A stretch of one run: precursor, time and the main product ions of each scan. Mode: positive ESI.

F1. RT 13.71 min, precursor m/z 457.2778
strong (>30%): 457.278
medium (5-30%): 174.090
weak (<5%): 455.206 111.078 185.113 73.986 135.041

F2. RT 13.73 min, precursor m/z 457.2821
strong (>30%): 63.088 163.136 312.764 313.124

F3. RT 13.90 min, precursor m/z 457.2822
strong (>30%): 457.280
weak (<5%): 432.278 354.341 361.063 370.324 314.097 156.076 454.695 57.070 157.930

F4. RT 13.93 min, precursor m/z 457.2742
strong (>30%): 231.032 313.164 155.069 313.177
medium (5-30%): 151.126 143.886 172.126 359.742

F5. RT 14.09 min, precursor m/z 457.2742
strong (>30%): 457.273
medium (5-30%): 129.097 373.405 438.866
weak (<5%): 313.166 314.957 90.071 313.150 328.205

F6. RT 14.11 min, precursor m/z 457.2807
strong (>30%): 457.280
medium (5-30%): 369.761 419.257
weak (<5%): 317.217 336.857 359.980 366.256

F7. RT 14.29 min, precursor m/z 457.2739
strong (>30%): 457.278
medium (5-30%): 441.030 173.100 89.063
weak (<5%): 87.042 289.348 314.161 235.111 313.156 395.170

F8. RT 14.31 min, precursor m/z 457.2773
strong (>30%): 457.273
medium (5-30%): 313.168 313.017 97.107 171.033 353.172 313.040 320.200 256.767 369.241
weak (<5%): 315.754 345.231 177.228 191.025 245.824 273.724 47.979

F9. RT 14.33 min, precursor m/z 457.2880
strong (>30%): 277.923 71.979 219.020

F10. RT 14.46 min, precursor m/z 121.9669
strong (>30%): 95.085 46.998 62.927 99.963 111.968 94.070 98.951 67.055 81.070 53.033 95.048 80.059 105.070 105.106 107.047 108.057

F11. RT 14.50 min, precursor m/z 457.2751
strong (>30%): 457.273
medium (5-30%): 89.062 313.184
weak (<5%): 130.840 315.177 313.166 56.895 102.126 369.229

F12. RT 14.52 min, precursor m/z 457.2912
strong (>30%): 274.172 452.096 313.152 61.922 77.927 313.167 314.174 317.943

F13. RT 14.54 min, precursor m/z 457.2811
strong (>30%): 457.282
medium (5-30%): 206.012 313.157
weak (<5%): 274.229

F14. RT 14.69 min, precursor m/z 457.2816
strong (>30%): 457.286
medium (5-30%): 155.074 313.172
weak (<5%): 313.181 389.013 436.656 303.095 168.013 368.281

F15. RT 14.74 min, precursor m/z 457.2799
strong (>30%): 457.275
weak (<5%): 318.990 328.157 347.936 96.919 322.096

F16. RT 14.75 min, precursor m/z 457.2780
strong (>30%): 457.277
medium (5-30%): 321.934
weak (<5%): 110.006 157.072 451.706 453.315 454.185

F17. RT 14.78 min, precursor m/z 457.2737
strong (>30%): 457.277
medium (5-30%): 438.127
weak (<5%): 99.010 187.174 203.019 330.994 411.873 411.997

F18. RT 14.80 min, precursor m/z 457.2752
strong (>30%): 457.278
medium (5-30%): 454.905 334.832 254.034 393.160
weak (<5%): 313.172 90.104 455.409 315.382

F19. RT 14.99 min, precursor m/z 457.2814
strong (>30%): 457.280
weak (<5%): 128.141 102.129 180.812 313.167

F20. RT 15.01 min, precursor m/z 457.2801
strong (>30%): 457.277
medium (5-30%): 313.165
weak (<5%): 101.058 451.893 153.988 371.878

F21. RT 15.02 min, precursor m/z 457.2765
strong (>30%): 457.277
weak (<5%): 313.164 201.046 413.246 369.229 419.498 454.859 242.831 261.103 392.198

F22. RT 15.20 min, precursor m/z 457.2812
strong (>30%): 405.944 170.952 313.159 364.024 46.972

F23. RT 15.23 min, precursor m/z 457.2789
strong (>30%): 457.278
medium (5-30%): 426.095
weak (<5%): 227.114 450.904 191.159

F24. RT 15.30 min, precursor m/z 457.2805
strong (>30%): 89.989 313.170 105.067 132.137 249.152 150.182

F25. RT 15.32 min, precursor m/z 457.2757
strong (>30%): 457.280
medium (5-30%): 402.229 453.386
weak (<5%): 439.717 205.129 172.850 245.185 323.886 373.302 443.251 445.906

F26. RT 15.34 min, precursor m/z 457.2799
strong (>30%): 457.286
medium (5-30%): 237.878 313.166
weak (<5%): 149.008 359.394 321.678 414.497 89.058 157.932 185.834 338.814

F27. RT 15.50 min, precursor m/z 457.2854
strong (>30%): 313.164 413.116 128.145 320.744

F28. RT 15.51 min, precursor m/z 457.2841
strong (>30%): 457.279
medium (5-30%): 438.330
weak (<5%): 320.204 137.093 319.185 358.117 149.188 453.463

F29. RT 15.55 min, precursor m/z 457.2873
strong (>30%): 386.682 161.098

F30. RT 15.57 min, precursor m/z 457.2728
strong (>30%): 457.279
medium (5-30%): 448.861
weak (<5%): 313.177 226.944 284.284 313.160 365.427 455.203 427.496 445.873 451.796

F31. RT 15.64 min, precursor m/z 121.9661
strong (>30%): 105.043 58.064 97.076 105.077 67.055 105.069 55.053 107.049 93.071 79.054 94.062 95.083 80.940 117.956 106.075 81.070 91.051 99.964

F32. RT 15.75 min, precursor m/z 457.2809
strong (>30%): 457.275
medium (5-30%): 404.076
weak (<5%): 313.166 313.156 238.104

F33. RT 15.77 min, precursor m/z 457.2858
strong (>30%): 457.283
medium (5-30%): 313.168 225.226
weak (<5%): 371.937 447.774 421.781 87.048 261.021 273.058 314.197

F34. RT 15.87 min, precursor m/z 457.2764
strong (>30%): 457.282
medium (5-30%): 313.166
weak (<5%): 150.931 366.340 182.118 101.064 370.228 159.970 90.975 386.083 216.917 226.952 250.952 454.767 221.878 280.225 283.157 336.844

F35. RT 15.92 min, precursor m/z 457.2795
strong (>30%): 457.277
weak (<5%): 436.243 181.910 313.173 224.936 255.941 84.101 383.302 348.032 106.953 413.204 139.969 158.964 226.946 184.892 362.826 268.306 390.999 404.256

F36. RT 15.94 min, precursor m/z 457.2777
strong (>30%): 457.278
weak (<5%): 249.989 316.128 320.132 313.161 179.087 145.128 278.007 226.958 254.155 256.115 278.982 106.949 268.723 370.221 92.896 113.055 174.941

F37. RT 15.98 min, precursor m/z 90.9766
strong (>30%): 53.040 82.996 68.052 52.018 65.040 79.042

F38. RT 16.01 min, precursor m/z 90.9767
strong (>30%): 52.031 65.040 53.039 47.938 78.034 67.051

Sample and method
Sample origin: Dictyotales
Mass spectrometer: UHPLC-ESI-MS qTof
Preparation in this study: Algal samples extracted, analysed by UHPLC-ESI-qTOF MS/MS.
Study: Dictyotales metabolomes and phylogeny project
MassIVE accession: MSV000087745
